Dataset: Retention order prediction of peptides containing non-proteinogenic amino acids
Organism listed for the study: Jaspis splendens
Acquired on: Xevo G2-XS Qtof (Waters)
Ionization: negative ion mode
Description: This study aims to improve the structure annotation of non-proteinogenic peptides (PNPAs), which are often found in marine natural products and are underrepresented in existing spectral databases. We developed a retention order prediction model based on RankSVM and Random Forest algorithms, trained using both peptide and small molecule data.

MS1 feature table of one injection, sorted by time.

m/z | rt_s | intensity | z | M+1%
359.041 | 112 | 6.1e2 | - | -
422.022 | 113 | 2.7e2 | - | -
438.020 | 113 | 3.6e2 | - | -
421.031 | 113 | 2.9e2 | - | -
360.039 | 113 | 3.8e2 | - | -
427.029 | 114 | 2.7e2 | - | -
96.965 | 114 | 3.0e2 | - | -
227.001 | 114 | 5.4e2 | - | -
422.028 | 114 | 5.1e2 | 1 | 42
522.961 | 114 | 6.4e2 | - | -
441.043 | 114 | 5.4e2 | - | -
427.045 | 115 | 5.6e2 | - | -
421.029 | 115 | 3.5e2 | - | -
338.935 | 115 | 4.1e2 | - | -
476.961 | 115 | 2.5e2 | - | -
251.497 | 115 | 2.5e2 | - | -
523.957 | 115 | 3.4e2 | - | -
847.077 | 115 | 3.7e2 | 1 | 70
96.967 | 115 | 3.3e2 | - | -
476.952 | 115 | 2.6e2 | 1 | 38
848.067 | 115 | 4.4e2 | 1 | 65
504.005 | 115 | 2.9e2 | - | -
428.033 | 116 | 3.3e2 | - | -
422.021 | 116 | 4.1e2 | - | -
421.036 | 116 | 3.1e2 | - | -
467.037 | 116 | 2.8e2 | - | -
847.091 | 116 | 3.6e2 | - | -
226.877 | 116 | 2.8e2 | - | -
503.986 | 116 | 4.7e2 | - | -
421.030 | 116 | 2.7e2 | - | -
850.078 | 117 | 4.5e2 | - | -
902.021 | 117 | 4.3e2 | - | -
895.147 | 117 | 3.3e2 | - | -
524.963 | 117 | 2.4e2 | - | -
423.028 | 117 | 3.6e2 | - | -
902.995 | 117 | 5.5e2 | - | -
438.010 | 117 | 3.9e2 | - | -
360.019 | 117 | 3.6e2 | - | -
903.014 | 117 | 4.8e2 | - | -
422.017 | 117 | 4.7e2 | - | -
422.035 | 117 | 3.0e2 | - | -
438.041 | 117 | 2.9e2 | - | -
1328.041 | 117 | 3.8e2 | - | -
406.029 | 117 | 3.0e2 | - | -
251.493 | 117 | 4.2e2 | - | -
1329.043 | 117 | 4.4e2 | - | -
248.848 | 118 | 3.1e2 | - | -
424.226 | 118 | 2.6e2 | - | -
456.027 | 118 | 2.6e2 | - | -
290.983 | 118 | 2.3e2 | - | -
504.997 | 118 | 3.3e2 | - | -
586.078 | 118 | 4.7e2 | - | -
438.018 | 118 | 6.2e2 | 1 | 42
895.154 | 118 | 4.3e2 | 1 | 65
422.038 | 118 | 3.0e2 | - | -
1330.045 | 118 | 2.7e2 | - | -
895.140 | 118 | 3.5e2 | - | -
423.031 | 118 | 4.4e2 | - | -
1327.027 | 118 | 4.6e2 | - | -
456.022 | 118 | 3.1e2 | - | -
770.161 | 119 | 3.3e2 | - | -
227.006 | 119 | 3.1e2 | - | -
422.015 | 119 | 4.2e2 | - | -
851.108 | 119 | 3.3e2 | - | -
248.849 | 119 | 3.0e2 | - | -
771.151 | 119 | 2.9e2 | - | -
523.971 | 119 | 2.5e2 | - | -
848.090 | 119 | 4.1e2 | - | -
504.994 | 120 | 5.6e2 | - | -
227.003 | 120 | 3.1e2 | - | -
575.925 | 120 | 2.4e2 | - | -
422.023 | 120 | 6.1e2 | - | -
168.987 | 120 | 3.3e2 | - | -
586.097 | 120 | 5.8e2 | - | -
1330.043 | 120 | 3.7e2 | - | -
506.010 | 120 | 3.5e2 | - | -
904.988 | 120 | 3.0e2 | - | -
902.976 | 120 | 2.7e2 | - | -
500.986 | 120 | 2.5e2 | - | -
770.150 | 120 | 6.7e2 | - | -
851.064 | 120 | 3.2e2 | - | -
259.016 | 120 | 3.1e2 | - | -
871.059 | 120 | 2.9e2 | - | -
96.970 | 120 | 2.6e2 | - | -
320.963 | 120 | 2.5e2 | - | -
429.042 | 120 | 2.4e2 | - | -
182.029 | 120 | 3.7e2 | - | -
248.856 | 120 | 2.4e2 | - | -
438.018 | 121 | 5.9e2 | - | -
522.007 | 121 | 4.5e2 | - | -
847.071 | 121 | 3.0e2 | - | -
929.067 | 121 | 3.1e2 | - | -
168.977 | 121 | 2.7e2 | - | -
261.985 | 121 | 2.4e2 | - | -
320.957 | 121 | 3.5e2 | - | -
1330.065 | 121 | 3.2e2 | - | -
456.032 | 121 | 2.9e2 | - | -
929.025 | 121 | 2.9e2 | - | -
428.055 | 121 | 6.6e2 | - | -
438.010 | 121 | 5.3e2 | - | -
903.995 | 121 | 3.8e2 | - | -
358.041 | 121 | 4.9e2 | - | -
424.408 | 121 | 2.6e2 | - | -
895.153 | 121 | 5.9e2 | - | -
1327.020 | 121 | 5.4e2 | - | -
320.964 | 121 | 3.2e2 | - | -
896.125 | 121 | 2.8e2 | - | -
438.026 | 122 | 5.8e2 | - | -
902.991 | 122 | 4.6e2 | - | -
523.959 | 122 | 3.5e2 | - | -
929.039 | 122 | 2.6e2 | - | -
259.019 | 122 | 4.3e2 | - | -
422.023 | 122 | 4.7e2 | - | -
182.031 | 122 | 3.4e2 | - | -
442.050 | 122 | 3.0e2 | - | -
274.987 | 122 | 2.5e2 | - | -
423.021 | 122 | 2.9e2 | - | -
423.038 | 122 | 4.6e2 | - | -
852.090 | 122 | 3.3e2 | - | -
871.076 | 122 | 2.9e2 | - | -
666.052 | 122 | 2.9e2 | - | -
248.848 | 122 | 4.6e2 | - | -
251.508 | 122 | 2.5e2 | - | -
1329.051 | 122 | 4.4e2 | - | -
896.146 | 122 | 3.8e2 | - | -
438.035 | 122 | 3.7e2 | - | -
739.954 | 122 | 2.3e2 | - | -
168.983 | 122 | 2.9e2 | - | -
456.024 | 122 | 2.5e2 | - | -
1328.097 | 123 | 3.2e2 | - | -
406.029 | 123 | 2.9e2 | - | -
259.023 | 123 | 2.7e2 | - | -
903.980 | 123 | 2.5e2 | - | -
1329.026 | 123 | 4.0e2 | - | -
422.028 | 123 | 3.1e2 | - | -
574.926 | 123 | 2.8e2 | 1 | 57
441.034 | 123 | 2.8e2 | - | -
521.997 | 123 | 2.6e2 | - | -
896.134 | 124 | 2.7e2 | - | -
850.070 | 124 | 2.5e2 | - | -
524.963 | 124 | 2.8e2 | - | -
423.029 | 124 | 5.4e2 | - | -
586.078 | 124 | 5.2e2 | - | -
359.034 | 124 | 2.9e2 | - | -
586.101 | 125 | 6.4e2 | - | -
358.039 | 125 | 6.2e2 | - | -
522.951 | 125 | 5.4e2 | - | -
476.948 | 125 | 2.7e2 | - | -
894.171 | 125 | 2.6e2 | - | -
96.967 | 125 | 2.3e2 | - | -
96.957 | 125 | 4.3e2 | - | -
241.007 | 125 | 2.9e2 | - | -
102.949 | 127 | 2.8e2 | - | -
422.022 | 127 | 6.2e2 | - | -
315.035 | 128 | 6.4e2 | - | -
358.029 | 128 | 6.4e2 | - | -
288.931 | 128 | 2.6e2 | - | -
422.013 | 128 | 2.9e2 | - | -
235.924 | 128 | 2.7e2 | - | -
422.029 | 128 | 3.4e2 | - | -
426.055 | 129 | 2.8e2 | - | -
422.048 | 129 | 2.5e2 | - | -
440.038 | 130 | 3.9e2 | - | -
235.929 | 130 | 2.4e2 | - | -
422.025 | 130 | 2.7e2 | - | -
522.953 | 130 | 2.8e2 | - | -
455.059 | 131 | 2.7e2 | - | -
519.097 | 131 | 3.5e2 | - | -
491.079 | 131 | 3.4e2 | - | -
145.929 | 131 | 3.1e2 | - | -
454.058 | 131 | 6.6e2 | - | -
422.021 | 131 | 3.4e2 | - | -
553.033 | 131 | 2.6e2 | - | -
235.921 | 132 | 2.8e2 | - | -
425.037 | 132 | 4.8e2 | - | -
520.074 | 132 | 4.2e2 | - | -
358.031 | 132 | 4.8e2 | - | -
455.052 | 132 | 3.1e2 | - | -
440.029 | 132 | 3.0e2 | - | -
454.035 | 132 | 2.8e2 | - | -
548.064 | 133 | 4.1e2 | - | -
650.033 | 133 | 3.6e2 | 1 | 24
358.026 | 133 | 5.1e2 | - | -
145.931 | 133 | 4.0e2 | - | -
454.051 | 133 | 5.9e2 | 1 | 36
519.092 | 133 | 5.7e2 | - | -
422.018 | 133 | 2.7e2 | - | -
501.054 | 133 | 2.5e2 | 1 | 39
650.044 | 133 | 2.4e2 | 1 | 34
96.960 | 134 | 2.4e2 | - | -
520.079 | 134 | 5.5e2 | - | -
548.076 | 135 | 3.9e2 | - | -
520.073 | 135 | 3.3e2 | - | -
358.021 | 135 | 6.7e2 | - | -
145.928 | 135 | 4.4e2 | - | -
235.925 | 135 | 2.5e2 | - | -
358.031 | 135 | 3.0e2 | - | -
145.936 | 136 | 2.6e2 | - | -
548.068 | 136 | 3.5e2 | - | -
520.090 | 136 | 2.8e2 | - | -
102.950 | 136 | 2.4e2 | - | -
96.958 | 136 | 2.4e2 | - | -
146.939 | 136 | 2.4e2 | - | -
520.070 | 137 | 3.3e2 | - | -
145.931 | 138 | 3.5e2 | - | -
193.017 | 138 | 3.4e2 | - | -
358.027 | 139 | 4.1e2 | - | -
553.031 | 139 | 2.4e2 | - | -
195.027 | 139 | 6.1e2 | - | -
442.995 | 139 | 3.0e2 | - | -
444.000 | 139 | 2.4e2 | - | -
424.062 | 140 | 3.4e2 | - | -
101.024 | 140 | 3.1e2 | - | -
280.072 | 140 | 2.7e2 | - | -
423.008 | 140 | 2.4e2 | - | -
344.087 | 140 | 5.0e2 | - | -
422.989 | 140 | 6.5e2 | - | -
116.017 | 140 | 4.9e2 | - | -
380.059 | 140 | 2.8e2 | - | -
423.025 | 140 | 2.3e2 | - | -
358.026 | 140 | 6.5e2 | - | -
676.073 | 140 | 3.6e2 | - | -
734.131 | 140 | 3.6e2 | - | -
96.959 | 140 | 4.0e2 | - | -
734.144 | 140 | 2.8e2 | - | -
800.140 | 140 | 2.5e2 | - | -
279.078 | 141 | 3.8e2 | - | -
101.027 | 141 | 3.3e2 | - | -
390.099 | 141 | 2.4e2 | - | -
183.035 | 141 | 3.9e2 | - | -
519.061 | 141 | 3.5e2 | - | -
742.067 | 141 | 2.8e2 | - | -
183.031 | 141 | 4.2e2 | - | -
96.964 | 141 | 3.8e2 | - | -
280.063 | 141 | 3.0e2 | - | -
377.995 | 141 | 2.7e2 | - | -
677.081 | 141 | 2.5e2 | - | -
423.006 | 141 | 3.2e2 | - | -
444.002 | 141 | 2.9e2 | - | -
117.019 | 141 | 2.4e2 | - | -
443.007 | 141 | 3.7e2 | - | -
742.085 | 141 | 3.7e2 | - | -
442.992 | 141 | 4.9e2 | - | -
344.088 | 141 | 3.7e2 | 1 | 22
390.085 | 141 | 3.4e2 | - | -
519.104 | 141 | 2.8e2 | - | -
116.024 | 141 | 2.9e2 | - | -
390.092 | 142 | 4.6e2 | - | -
444.003 | 142 | 3.4e2 | - | -
423.021 | 142 | 4.8e2 | - | -
547.088 | 142 | 3.7e2 | - | -
101.943 | 142 | 2.6e2 | - | -
344.077 | 142 | 4.0e2 | - | -
328.067 | 142 | 6.4e2 | 1 | 23
358.019 | 142 | 3.0e2 | - | -
443.997 | 143 | 2.4e2 | - | -
358.027 | 143 | 3.9e2 | - | -
548.071 | 144 | 2.5e2 | - | -
96.958 | 144 | 2.4e2 | - | -
519.089 | 144 | 4.3e2 | - | -
145.932 | 144 | 3.4e2 | - | -
258.980 | 145 | 4.8e2 | - | -
453.003 | 145 | 5.5e2 | - | -
453.012 | 145 | 3.8e2 | - | -
102.950 | 145 | 2.7e2 | - | -
235.926 | 145 | 2.5e2 | - | -
547.065 | 146 | 5.5e2 | - | -
499.016 | 146 | 3.6e2 | - | -
145.928 | 146 | 2.7e2 | - | -
258.976 | 146 | 5.7e2 | - | -
145.931 | 147 | 4.1e2 | - | -
358.023 | 147 | 3.8e2 | - | -
424.035 | 148 | 6.5e2 | - | -
455.054 | 148 | 3.1e2 | - | -
195.033 | 148 | 3.6e2 | - | -
454.004 | 148 | 2.5e2 | - | -
453.016 | 149 | 2.5e2 | - | -
146.940 | 149 | 2.3e2 | - | -
101.939 | 149 | 2.4e2 | - | -
547.065 | 150 | 5.2e2 | 1 | 32
145.932 | 150 | 4.0e2 | - | -
299.046 | 150 | 2.9e2 | - | -
145.929 | 151 | 4.9e2 | - | -
425.042 | 151 | 2.7e2 | - | -
547.055 | 152 | 3.5e2 | - | -
424.026 | 152 | 2.9e2 | - | -
96.960 | 152 | 2.7e2 | - | -
424.034 | 152 | 6.2e2 | - | -
116.931 | 153 | 2.4e2 | - | -
358.037 | 153 | 3.2e2 | - | -
146.935 | 153 | 2.4e2 | - | -
145.933 | 153 | 3.5e2 | - | -
145.930 | 155 | 4.2e2 | - | -
235.924 | 155 | 2.7e2 | - | -
101.942 | 156 | 2.8e2 | - | -
519.085 | 157 | 3.1e2 | - | -
145.932 | 158 | 2.5e2 | - | -
145.927 | 159 | 3.0e2 | - | -
226.025 | 159 | 5.7e2 | - | -
424.043 | 159 | 6.1e2 | - | -
344.085 | 159 | 5.1e2 | - | -
150.055 | 159 | 2.7e2 | - | -
699.034 | 160 | 3.2e2 | - | -
716.023 | 160 | 5.1e2 | - | -
753.053 | 160 | 2.4e2 | - | -
96.961 | 160 | 2.4e2 | - | -
699.011 | 160 | 3.5e2 | - | -
443.964 | 161 | 2.8e2 | - | -
970.055 | 161 | 2.7e2 | - | -
284.018 | 161 | 4.3e2 | - | -
80.971 | 161 | 3.1e2 | - | -
970.073 | 161 | 3.0e2 | - | -
716.058 | 161 | 2.6e2 | - | -
953.078 | 161 | 6.3e2 | 1 | 45
900.181 | 161 | 6.0e2 | - | -
397.016 | 161 | 3.2e2 | - | -
303.055 | 161 | 3.1e2 | - | -
303.049 | 161 | 4.8e2 | - | -
1200.180 | 161 | 3.1e2 | - | -
175.068 | 161 | 2.7e2 | - | -
1500.228 | 161 | 4.4e2 | 1 | 48
1500.309 | 161 | 3.3e2 | - | -
1252.121 | 161 | 2.7e2 | 1 | 118
1554.182 | 161 | 2.6e2 | - | -
217.074 | 161 | 6.8e2 | - | -
241.028 | 161 | 5.2e2 | - | -
1552.164 | 161 | 3.0e2 | - | -
399.966 | 161 | 3.9e2 | - | -
239.995 | 161 | 2.3e2 | - | -
1254.141 | 162 | 2.5e2 | - | -
542.063 | 162 | 4.4e2 | - | -
131.038 | 162 | 3.3e2 | - | -
349.047 | 162 | 3.2e2 | - | -
1552.200 | 162 | 2.8e2 | - | -
284.009 | 162 | 2.8e2 | - | -
901.196 | 162 | 2.6e2 | - | -
901.132 | 162 | 6.2e2 | 1 | 69
1201.180 | 162 | 5.9e2 | - | -
1553.178 | 162 | 3.6e2 | - | -
902.178 | 162 | 2.9e2 | - | -
915.140 | 162 | 2.7e2 | - | -
1800.293 | 162 | 6.6e2 | - | -
175.065 | 162 | 4.0e2 | - | -
1202.201 | 162 | 3.2e2 | - | -
615.108 | 162 | 4.6e2 | - | -
970.073 | 162 | 2.7e2 | - | -
615.093 | 162 | 4.7e2 | - | -
299.358 | 162 | 5.5e2 | - | -
1799.350 | 162 | 4.3e2 | - | -
582.078 | 163 | 3.2e2 | - | -
1202.220 | 163 | 2.7e2 | - | -
1553.163 | 163 | 3.4e2 | - | -
1800.251 | 163 | 2.8e2 | - | -
1951.330 | 163 | 2.4e2 | - | -
1253.110 | 163 | 3.5e2 | - | -
1502.256 | 163 | 3.1e2 | 1 | 68
902.195 | 163 | 3.6e2 | - | -
1201.244 | 163 | 3.3e2 | - | -
970.066 | 163 | 3.8e2 | - | -
615.076 | 163 | 3.0e2 | - | -
1501.305 | 163 | 2.8e2 | - | -
1950.830 | 163 | 2.6e2 | - | -
615.101 | 163 | 5.1e2 | - | -
716.021 | 163 | 4.9e2 | - | -
315.050 | 163 | 4.4e2 | - | -
1799.269 | 163 | 2.8e2 | - | -
955.065 | 163 | 2.4e2 | - | -
1800.301 | 163 | 4.7e2 | - | -
1552.200 | 163 | 3.1e2 | - | -
1255.137 | 163 | 2.4e2 | 1 | 36
217.070 | 164 | 6.1e2 | - | -
1800.349 | 164 | 5.1e2 | - | -
1202.199 | 164 | 5.1e2 | - | -
1254.116 | 164 | 3.3e2 | - | -
1253.140 | 164 | 6.7e2 | - | -
1799.323 | 164 | 5.9e2 | - | -
688.028 | 164 | 3.7e2 | - | -
970.081 | 164 | 3.0e2 | - | -
1500.241 | 164 | 4.1e2 | - | -
1801.280 | 164 | 3.0e2 | - | -
1554.189 | 164 | 2.6e2 | - | -
1554.151 | 164 | 2.9e2 | - | -
284.030 | 164 | 2.6e2 | - | -
1499.236 | 164 | 4.1e2 | - | -
398.992 | 164 | 3.8e2 | - | -
953.074 | 164 | 6.7e2 | - | -
175.069 | 164 | 2.7e2 | - | -
397.018 | 164 | 2.7e2 | - | -
299.084 | 164 | 6.7e2 | - | -
1553.212 | 164 | 3.6e2 | - | -
653.025 | 164 | 4.3e2 | - | -
970.065 | 165 | 4.2e2 | - | -
955.078 | 165 | 3.8e2 | - | -
400.969 | 165 | 2.9e2 | - | -
953.059 | 165 | 6.0e2 | - | -
954.051 | 165 | 3.1e2 | - | -
1254.140 | 165 | 2.4e2 | - | -
699.034 | 165 | 4.9e2 | - | -
257.064 | 165 | 3.1e2 | - | -
698.018 | 165 | 2.5e2 | - | -
